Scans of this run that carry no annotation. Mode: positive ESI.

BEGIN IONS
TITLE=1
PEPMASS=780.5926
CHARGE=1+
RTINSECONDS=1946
294.1974 16
322.3116 1
364.2494 2
389.1221 31
392.1423 100
418.1772 3
420.1438 6
639.0564 3
712.1973 4
762.2559 11
END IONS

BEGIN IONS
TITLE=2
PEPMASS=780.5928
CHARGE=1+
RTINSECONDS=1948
294.2735 14
320.2037 1
361.1501 1
364.2182 2
389.1156 31
389.9577 1
391.4534 2
392.1388 100
418.1841 3
420.1605 8
639.0585 1
712.0801 4
737.5989 1
762.2804 11
END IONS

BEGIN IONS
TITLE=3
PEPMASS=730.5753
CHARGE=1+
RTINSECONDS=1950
266.1860 15
294.1712 6
313.1156 7
320.3568 2
336.3121 2
339.1584 14
364.1166 100
367.1711 24
390.2288 2
391.4005 2
392.1460 81
417.7379 4
418.2606 45
446.2860 2
589.2874 2
684.1821 1
711.6583 2
712.3288 25
END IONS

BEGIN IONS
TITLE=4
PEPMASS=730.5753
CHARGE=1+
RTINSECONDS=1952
266.2717 17
294.1064 11
313.1021 5
320.3458 3
339.0631 14
364.0960 100
367.1397 27
378.2815 1
389.9723 1
392.1103 93
418.1501 55
446.0592 6
581.4628 1
589.3954 4
684.1349 2
712.2015 20
713.0029 3
END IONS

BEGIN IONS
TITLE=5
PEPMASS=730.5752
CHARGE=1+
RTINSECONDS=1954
266.2463 13
294.1705 11
313.2184 5
320.2317 2
339.1730 18
341.2742 1
364.0946 97
367.1935 27
390.1797 2
392.1285 100
418.1102 53
446.1991 2
589.2929 3
712.1923 20
712.9044 5
END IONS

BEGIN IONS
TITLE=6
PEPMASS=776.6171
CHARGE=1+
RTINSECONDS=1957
297.7917 6
364.3279 15
392.3456 14
474.8942 9
566.4642 8
577.5399 12
591.3627 32
607.9725 8
619.8605 8
635.1655 34
652.4327 57
703.4635 6
705.3773 7
716.7133 10
731.3349 14
733.1985 100
757.7500 5
758.2551 68
END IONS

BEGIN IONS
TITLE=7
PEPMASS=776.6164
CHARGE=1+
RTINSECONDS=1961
281.0702 31
294.3660 15
464.2917 21
464.8744 14
492.2505 23
562.0187 24
591.5813 30
609.4208 32
635.2381 39
641.7508 54
652.4130 50
659.3884 20
687.6636 30
710.8858 19
713.2096 41
727.6208 25
733.3593 100
757.8504 48
END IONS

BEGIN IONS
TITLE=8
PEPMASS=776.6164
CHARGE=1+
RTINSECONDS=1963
502.8775 19
506.5509 16
520.3024 17
576.4550 15
591.3232 91
607.2823 20
631.2200 20
635.3428 16
652.3979 47
659.1990 19
672.6147 19
703.8715 15
722.7974 21
732.6260 20
733.3253 100
753.0314 15
758.1617 91
758.8773 28
END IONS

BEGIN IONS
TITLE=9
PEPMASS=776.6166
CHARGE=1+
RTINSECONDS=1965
298.8738 14
341.0817 14
369.3598 15
391.1260 14
392.3795 14
520.2502 30
524.3354 24
538.3144 42
591.5561 29
635.2554 16
640.3445 25
652.3794 35
700.0361 14
729.9620 18
733.3117 100
738.6199 18
757.9448 20
758.5172 34
END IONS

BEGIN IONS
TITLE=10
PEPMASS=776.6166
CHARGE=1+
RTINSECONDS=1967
313.0459 14
321.2081 15
361.2942 14
380.8786 19
524.3294 24
538.3698 20
591.4804 25
635.1873 46
652.5380 94
659.3851 15
663.5640 47
676.9974 42
686.6187 13
729.7151 25
732.8807 89
733.8348 51
746.6085 18
758.4065 100
END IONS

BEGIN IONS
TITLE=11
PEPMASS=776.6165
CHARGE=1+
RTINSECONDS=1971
273.7197 14
374.2142 17
392.0521 39
395.3025 13
463.1387 11
487.9925 23
503.0245 14
520.4755 18
525.7053 11
568.2969 15
591.3852 16
634.6157 17
652.4957 20
731.4528 11
732.5361 10
733.4241 100
745.1137 17
758.4699 59
END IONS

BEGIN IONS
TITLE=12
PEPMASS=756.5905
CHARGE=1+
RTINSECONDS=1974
292.1556 10
320.2396 5
339.2684 8
364.1671 7
367.2922 23
390.1031 95
390.7102 2
392.2167 2
393.2902 6
394.2581 2
418.1362 100
446.3122 12
483.3142 2
568.2851 3
615.3007 14
626.4620 2
737.8557 4
738.4971 14
END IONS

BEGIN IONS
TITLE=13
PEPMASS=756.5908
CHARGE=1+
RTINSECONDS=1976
266.2178 1
292.2387 7
320.2299 8
339.2397 11
364.1767 7
367.2733 23
389.3310 3
390.1060 100
392.2766 4
393.1840 5
418.1129 91
446.2122 17
483.3228 4
567.9220 2
615.2607 15
639.2335 2
710.9468 1
738.2615 17
END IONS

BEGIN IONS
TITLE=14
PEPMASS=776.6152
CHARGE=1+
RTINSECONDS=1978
361.0430 16
392.2106 16
428.6934 27
533.2047 20
577.4611 29
591.4078 19
635.1530 77
650.5355 21
654.8329 39
658.2805 17
660.2982 23
677.4671 18
695.3000 28
723.2040 16
733.3787 51
749.3322 35
758.1360 100
758.6471 39
END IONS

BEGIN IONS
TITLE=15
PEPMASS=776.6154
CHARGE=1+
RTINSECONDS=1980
310.9425 34
392.2032 26
454.0792 28
510.1971 21
524.1241 25
589.9539 27
635.2637 94
652.5981 41
670.8672 15
688.0332 17
712.2809 15
730.2021 55
731.6303 29
733.2258 100
740.8743 72
744.8043 22
746.7128 19
758.4569 35
END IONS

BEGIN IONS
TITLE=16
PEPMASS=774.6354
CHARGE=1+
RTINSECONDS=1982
282.0344 3
408.1106 3
427.0388 5
442.1189 5
506.3197 4
508.2788 4
510.9442 3
522.3029 3
539.7890 3
591.3581 3
633.4509 26
647.4471 3
688.1332 4
711.1670 4
730.5423 3
731.3642 100
732.2088 4
756.2638 22
END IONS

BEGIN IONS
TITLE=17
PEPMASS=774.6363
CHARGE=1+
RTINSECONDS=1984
355.0399 6
390.0369 8
427.0485 7
449.1198 6
469.0393 5
488.4290 8
507.1343 7
518.1360 6
524.2636 11
536.3939 12
632.2817 6
633.3480 45
660.1118 7
728.1669 11
731.4638 100
738.6783 16
756.9155 9
757.6405 13
END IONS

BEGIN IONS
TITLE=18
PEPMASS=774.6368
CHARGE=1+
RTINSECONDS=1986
355.0546 4
470.3683 4
492.2000 4
633.1699 44
633.7342 7
638.1992 4
644.2784 4
672.1672 8
675.6822 8
687.9592 4
711.2877 7
728.3359 15
731.2753 100
731.8640 14
739.1094 5
755.5375 5
756.2168 17
757.0654 10
END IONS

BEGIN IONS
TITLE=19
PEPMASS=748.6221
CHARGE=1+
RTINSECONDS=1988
281.7339 16
355.7807 8
431.0420 10
479.2154 10
492.8918 8
510.2531 44
550.7806 8
607.1949 95
607.7758 9
619.5310 12
628.7172 13
649.0436 15
685.1121 14
689.4570 10
702.1722 17
705.3820 38
712.4446 10
730.4840 100
END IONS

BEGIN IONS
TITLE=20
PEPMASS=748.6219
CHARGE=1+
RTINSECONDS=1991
430.3669 19
431.3043 12
478.4847 10
510.1696 30
593.4891 12
602.2836 10
606.2605 14
607.5009 38
648.5757 13
649.3416 41
665.4339 12
705.5066 16
706.9481 12
711.6076 10
712.9266 14
729.4711 27
730.3669 100
730.9449 14
END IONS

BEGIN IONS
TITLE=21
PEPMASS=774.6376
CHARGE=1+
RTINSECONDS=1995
427.2441 19
485.2482 8
506.4412 9
510.2218 9
611.3602 6
619.2556 7
631.4551 3
633.5161 45
646.2753 5
652.5442 3
702.1986 5
727.9819 13
731.3999 100
732.2809 8
736.1947 6
755.5965 7
756.3801 22
757.6151 4
END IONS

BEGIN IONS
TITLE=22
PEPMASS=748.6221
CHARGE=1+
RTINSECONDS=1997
269.1469 18
282.1229 15
357.0926 22
430.3667 26
431.9054 27
432.8907 14
510.3571 34
565.3967 16
606.3801 19
607.3892 100
630.2845 18
648.2802 28
649.2076 17
670.5019 12
702.0573 21
714.6337 15
729.9868 98
730.6046 48
END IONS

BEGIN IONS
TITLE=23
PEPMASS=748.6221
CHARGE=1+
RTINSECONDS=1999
356.8090 16
430.4246 34
432.9760 46
510.0816 54
565.4515 33
605.1766 17
605.8711 15
606.3826 22
607.2614 100
613.1240 17
626.9874 22
640.5261 50
647.4117 26
649.2479 29
705.5934 32
729.5852 32
730.1811 57
730.7937 61
END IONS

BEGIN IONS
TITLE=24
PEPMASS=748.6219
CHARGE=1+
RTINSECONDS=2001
337.2408 32
364.0810 18
426.3352 19
430.3349 52
431.0712 32
432.2143 39
478.2402 17
492.2956 39
510.3462 61
565.2751 17
606.4062 19
607.4959 59
630.1929 53
648.2216 41
649.4107 22
705.2068 69
711.6150 16
730.5240 100
END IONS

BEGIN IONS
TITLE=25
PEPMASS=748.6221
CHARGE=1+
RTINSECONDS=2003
381.1136 15
417.2918 22
430.9220 16
432.8851 31
510.4597 93
524.2897 16
546.1431 24
568.2980 40
583.2897 22
606.1698 84
606.9003 30
607.4552 97
628.0823 15
648.8192 29
704.9410 23
705.6019 15
730.2587 100
730.8011 72
END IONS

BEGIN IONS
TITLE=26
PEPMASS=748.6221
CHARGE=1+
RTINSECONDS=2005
359.1589 12
431.6759 15
433.0709 17
489.9645 11
490.9247 27
506.8746 19
510.3750 36
606.4534 37
607.4727 100
630.2957 20
647.9506 28
649.0378 10
703.5458 10
705.0045 12
705.5725 23
729.7172 14
730.3953 56
730.9257 26
END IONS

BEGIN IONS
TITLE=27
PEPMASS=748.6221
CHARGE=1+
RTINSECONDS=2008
364.0470 10
430.6822 32
432.9453 17
510.2231 40
531.2343 13
565.1268 10
605.3334 17
605.9542 21
606.6505 100
607.4651 47
630.5055 19
647.2362 25
648.0711 54
705.2540 19
705.7820 11
714.5686 20
730.1770 57
730.8985 28
END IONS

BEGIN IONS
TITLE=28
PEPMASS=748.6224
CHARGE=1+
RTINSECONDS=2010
432.9383 15
463.2819 7
474.0460 7
478.3452 9
492.7899 18
510.2762 100
605.3381 12
606.4789 29
607.4858 61
619.4411 8
628.0648 10
630.3436 11
648.1349 15
685.3566 14
705.4023 10
707.1199 7
729.8146 38
730.6838 66
END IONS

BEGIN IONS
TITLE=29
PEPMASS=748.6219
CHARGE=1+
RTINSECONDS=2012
418.9986 14
430.1136 22
430.9186 29
431.9315 38
432.9196 32
478.2933 17
510.2064 81
605.2077 14
607.1727 94
629.5596 14
649.2255 19
711.2455 17
714.3908 18
716.3648 12
729.3025 36
730.2322 100
730.8015 41
731.4338 28
END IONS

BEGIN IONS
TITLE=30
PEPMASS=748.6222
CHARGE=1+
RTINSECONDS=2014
416.3201 13
429.1488 25
431.2825 33
492.1543 33
510.2098 100
572.2133 13
606.6741 28
607.4054 66
630.4963 15
635.7162 15
647.1715 52
647.7399 24
701.7882 23
704.8203 33
715.0110 22
729.9705 71
730.5873 86
736.0707 24
END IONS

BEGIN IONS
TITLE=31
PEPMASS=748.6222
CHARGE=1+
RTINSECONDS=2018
285.8286 16
364.1557 16
430.2453 33
430.9430 32
431.8774 46
432.9405 37
490.2368 27
492.9090 19
606.2723 36
607.2790 100
648.0571 41
649.5035 31
701.7900 23
702.3768 14
712.3135 21
714.5367 29
730.2784 52
730.8245 23
END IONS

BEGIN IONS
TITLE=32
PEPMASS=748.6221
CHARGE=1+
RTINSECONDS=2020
510.2817 46
562.0383 12
606.2658 31
607.0735 36
607.6826 41
631.0091 14
640.7891 12
649.2862 36
660.3814 13
663.1024 20
695.4242 22
705.7142 30
711.9521 13
714.5699 18
727.3458 20
729.0538 12
729.6658 50
730.5070 100
END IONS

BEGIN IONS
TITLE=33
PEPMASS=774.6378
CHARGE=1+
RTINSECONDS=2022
255.1708 28
358.3829 14
370.7056 24
390.2521 34
442.6679 17
510.1655 54
533.6096 15
598.7062 18
627.8638 14
631.0812 16
633.0063 40
674.6158 19
728.5049 60
729.7029 19
731.2117 100
731.7540 40
755.6578 43
756.5607 20
END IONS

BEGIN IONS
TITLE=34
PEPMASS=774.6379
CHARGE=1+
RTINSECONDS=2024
255.1681 28
468.1285 18
510.5519 48
536.7887 18
564.1988 19
631.5724 20
633.4272 44
650.7974 17
682.0345 22
714.2599 36
715.3198 43
727.9671 69
728.4709 17
731.3707 100
737.8722 27
756.1962 38
756.8912 50
757.6392 27
END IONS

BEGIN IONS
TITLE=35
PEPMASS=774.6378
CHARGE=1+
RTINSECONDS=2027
295.0539 19
309.1167 21
363.2206 18
383.4137 20
504.2879 18
510.2517 38
598.7590 25
629.0585 19
631.2866 14
633.0248 59
633.5673 61
660.3872 57
730.7502 46
731.3459 95
742.2845 17
749.8700 20
753.7018 14
756.4432 100
END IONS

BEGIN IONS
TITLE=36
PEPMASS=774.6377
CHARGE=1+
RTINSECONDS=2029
221.7781 11
292.7965 15
370.9435 12
510.4655 12
559.4581 16
561.9575 11
630.6818 25
633.3636 81
645.2490 19
655.4666 13
656.5833 18
702.0462 8
728.4539 14
731.5406 100
747.7888 8
755.5419 19
756.2363 36
757.6135 13
END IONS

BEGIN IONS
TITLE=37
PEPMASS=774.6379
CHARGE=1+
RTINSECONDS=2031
309.2918 14
504.3419 17
510.2379 37
574.3221 47
632.7524 16
633.3718 100
656.2442 18
674.4576 23
711.8027 15
727.2007 14
728.4338 26
731.3356 27
732.4852 18
739.1912 14
754.1248 14
755.4818 27
756.4913 22
758.4590 25
END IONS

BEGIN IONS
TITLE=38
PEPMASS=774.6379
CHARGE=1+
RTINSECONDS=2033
242.7800 12
370.9117 23
428.4728 16
462.2831 17
485.7076 12
570.2249 15
633.1566 25
640.5426 13
666.9433 16
688.9509 15
710.9980 17
727.9055 33
731.3975 39
736.3588 14
737.8774 18
741.2885 12
755.5527 100
756.3674 29
END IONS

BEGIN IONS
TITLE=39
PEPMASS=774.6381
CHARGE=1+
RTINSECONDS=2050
383.2097 11
445.0513 17
525.2764 40
580.4678 11
583.2056 21
631.7885 11
633.2521 26
645.7007 13
658.7058 15
706.2500 9
728.3294 36
729.4003 10
731.2977 100
732.4360 30
746.1097 19
754.2071 11
756.3365 52
757.7855 9
END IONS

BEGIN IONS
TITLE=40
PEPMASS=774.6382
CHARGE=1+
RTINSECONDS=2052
370.9613 21
444.8824 12
507.2500 9
510.4167 9
533.4569 12
546.2876 19
633.4517 49
657.0294 14
695.4167 10
728.2993 15
729.1201 15
730.4515 15
731.2567 80
732.3766 19
738.0697 27
755.9122 20
756.4469 100
764.9251 31
END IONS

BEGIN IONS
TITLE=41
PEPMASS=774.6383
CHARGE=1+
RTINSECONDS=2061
237.1225 19
389.2775 19
389.9614 18
468.3062 18
589.8707 15
631.2551 19
633.4799 100
652.2464 21
657.1924 17
693.6429 15
711.2437 25
727.9208 42
730.5707 44
731.1750 24
731.9152 27
742.2896 15
756.4312 45
757.1204 17
END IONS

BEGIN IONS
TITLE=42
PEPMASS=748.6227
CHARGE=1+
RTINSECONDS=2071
357.0912 16
364.1059 16
385.0494 11
430.7892 16
432.9203 12
456.3008 11
479.2224 10
607.4848 47
648.9504 16
656.9539 11
682.1030 41
684.1138 16
688.1945 10
698.8332 21
707.4904 31
714.6582 11
730.4668 100
739.7097 16
END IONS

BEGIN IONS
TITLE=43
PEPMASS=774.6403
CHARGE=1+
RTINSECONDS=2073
221.1286 7
223.0280 9
255.9521 7
281.0464 6
384.3729 7
390.2613 17
443.5380 8
506.1312 11
562.2075 12
568.1157 12
619.7819 10
633.3471 100
721.4544 9
727.6303 6
737.9961 15
741.4517 7
756.4559 47
757.5410 9
END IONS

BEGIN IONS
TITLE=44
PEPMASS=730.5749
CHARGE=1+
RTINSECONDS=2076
247.0380 1
294.1961 18
311.1673 1
322.2467 1
339.0996 22
364.0540 2
390.3036 1
392.2182 100
418.0831 4
420.2076 13
428.4374 3
430.2955 1
589.4622 1
598.3487 1
684.0438 2
696.6481 2
712.2822 13
713.1190 2
END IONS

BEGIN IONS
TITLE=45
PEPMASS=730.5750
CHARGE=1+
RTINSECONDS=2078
294.1572 12
339.1145 15
364.2571 3
390.0178 2
392.1140 100
403.1985 2
418.2956 1
420.2415 12
430.3820 4
496.4990 1
572.2498 1
589.3181 1
684.0497 2
698.9102 2
710.0320 1
711.8522 1
712.4294 15
713.3463 1
END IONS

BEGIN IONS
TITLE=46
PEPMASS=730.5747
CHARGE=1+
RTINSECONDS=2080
294.1691 16
339.1789 24
364.2586 3
374.0785 2
390.0730 5
391.7436 13
392.2505 100
418.2664 3
420.2911 5
426.3247 2
430.2085 5
558.2469 2
564.8779 2
632.6672 2
668.8713 2
698.5999 3
712.3253 7
713.1340 3
END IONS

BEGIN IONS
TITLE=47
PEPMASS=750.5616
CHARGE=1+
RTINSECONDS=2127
390.1158 3
448.2147 3
493.3204 5
559.0990 8
607.4608 4
615.0408 10
626.4715 100
633.2490 4
651.8273 11
653.0518 4
661.3721 3
663.2334 7
687.1370 15
703.9467 13
705.1611 9
732.1571 14
732.8677 7
742.2037 3
END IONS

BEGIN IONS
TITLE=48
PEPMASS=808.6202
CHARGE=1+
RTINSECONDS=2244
294.3176 3
322.2780 11
363.0819 2
389.2254 26
392.2442 7
417.1213 3
420.0897 100
445.3521 2
446.0553 11
474.2671 2
496.3288 1
524.1552 2
667.4957 2
689.1206 1
765.4461 2
772.5204 1
790.2231 7
790.7278 2
END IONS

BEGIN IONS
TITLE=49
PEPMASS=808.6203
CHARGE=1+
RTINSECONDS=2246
322.2295 13
389.1188 18
392.2779 10
417.1577 3
420.1217 100
446.3191 10
449.0888 1
577.3712 1
667.5322 2
749.0596 3
790.2581 13
790.9041 3
END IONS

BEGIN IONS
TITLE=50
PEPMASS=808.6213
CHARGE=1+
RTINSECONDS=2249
294.2661 1
322.2077 14
389.2383 23
392.2481 10
417.3539 3
420.1161 100
420.6983 3
446.2933 8
667.1164 3
789.8934 2
790.5105 10
END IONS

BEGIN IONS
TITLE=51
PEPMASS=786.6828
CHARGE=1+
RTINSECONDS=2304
390.1485 2
391.2679 2
425.2433 2
446.3887 3
447.2775 6
448.1685 1
483.1182 1
530.4094 2
561.9510 1
606.5201 10
624.2632 100
645.3951 11
688.3115 2
701.2000 2
719.8309 2
739.8801 5
768.2443 9
769.3830 1
END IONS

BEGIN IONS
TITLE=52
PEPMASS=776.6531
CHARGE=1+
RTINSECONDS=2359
345.1667 8
354.7790 13
373.0000 8
392.1588 21
591.2148 44
658.3380 11
700.5834 7
712.8636 19
730.3655 98
731.3065 32
732.3334 9
734.5896 24
738.1230 9
740.5838 23
748.2000 14
758.4824 100
759.1628 25
759.7075 21
END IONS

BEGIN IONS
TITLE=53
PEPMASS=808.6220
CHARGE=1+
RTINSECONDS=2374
350.3014 12
361.0844 11
447.6747 4
448.2007 100
790.2385 8
END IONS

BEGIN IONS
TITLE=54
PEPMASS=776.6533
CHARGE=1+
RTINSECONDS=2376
392.3096 35
421.2868 25
441.1315 21
508.3121 32
538.1293 11
547.2053 13
561.8334 7
562.6605 27
578.9167 12
591.4440 15
628.6667 11
630.2861 25
687.8334 9
730.0443 62
755.9590 21
757.5949 46
758.2351 100
758.8336 23
END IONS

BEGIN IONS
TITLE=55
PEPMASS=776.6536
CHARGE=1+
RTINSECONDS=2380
281.1208 10
361.2652 34
381.2790 12
412.2922 9
448.2794 13
450.4585 10
562.2815 11
573.9583 10
646.4547 9
659.0131 21
682.1245 10
697.8640 14
708.3727 17
730.1552 100
730.7832 30
739.8685 13
740.7872 16
758.4384 81
END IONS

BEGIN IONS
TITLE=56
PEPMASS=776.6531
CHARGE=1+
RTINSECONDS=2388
265.1164 18
367.1151 11
411.0000 7
439.8694 19
478.4585 12
520.2156 9
550.4562 8
585.0388 8
641.1114 10
643.7947 9
659.2178 31
729.2559 13
730.2623 100
734.0281 17
753.9951 25
757.4615 9
758.3723 18
759.0887 24
END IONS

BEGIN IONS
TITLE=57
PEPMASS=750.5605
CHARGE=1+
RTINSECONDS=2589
300.9483 19
328.6943 22
399.7946 21
513.3703 18
531.3701 29
562.1500 57
584.1111 99
614.8733 18
629.2818 16
637.7498 16
668.9463 28
672.4485 18
690.6117 18
704.0264 21
731.0394 17
731.6271 33
732.4858 100
733.3093 41
END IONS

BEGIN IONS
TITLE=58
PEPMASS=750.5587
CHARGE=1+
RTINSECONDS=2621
381.1322 14
435.2042 12
461.6559 23
464.0000 6
496.2989 12
519.0833 6
550.4167 6
562.5395 14
584.0394 38
627.1249 9
637.2147 10
642.5442 20
703.8248 100
704.4308 23
705.0872 58
706.7327 18
731.8842 60
732.4557 9
END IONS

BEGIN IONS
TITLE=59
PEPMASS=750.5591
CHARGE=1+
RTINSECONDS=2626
358.0305 13
390.4601 16
448.2921 28
450.1212 11
518.0000 7
524.0745 25
548.0342 12
562.2401 28
584.3129 42
607.3334 9
641.0436 11
682.8334 8
689.1310 14
691.3772 14
704.1119 100
715.9227 29
731.7688 22
733.2975 29
END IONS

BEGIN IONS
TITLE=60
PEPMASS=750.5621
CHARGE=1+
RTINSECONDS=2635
390.1432 37
425.1294 14
522.3787 12
524.2859 14
546.2500 9
548.1202 15
562.1080 23
567.2061 11
579.0361 20
583.8765 21
584.3912 52
633.3335 20
659.2072 14
663.0513 28
672.9160 26
689.5522 19
704.0357 100
732.2224 33
END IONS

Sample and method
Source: Homo sapiens
Preparation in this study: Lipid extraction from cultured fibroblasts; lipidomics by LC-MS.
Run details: material: fibroblast cells; genotype: PEX3 knockdown; treatment: mock infection
Project: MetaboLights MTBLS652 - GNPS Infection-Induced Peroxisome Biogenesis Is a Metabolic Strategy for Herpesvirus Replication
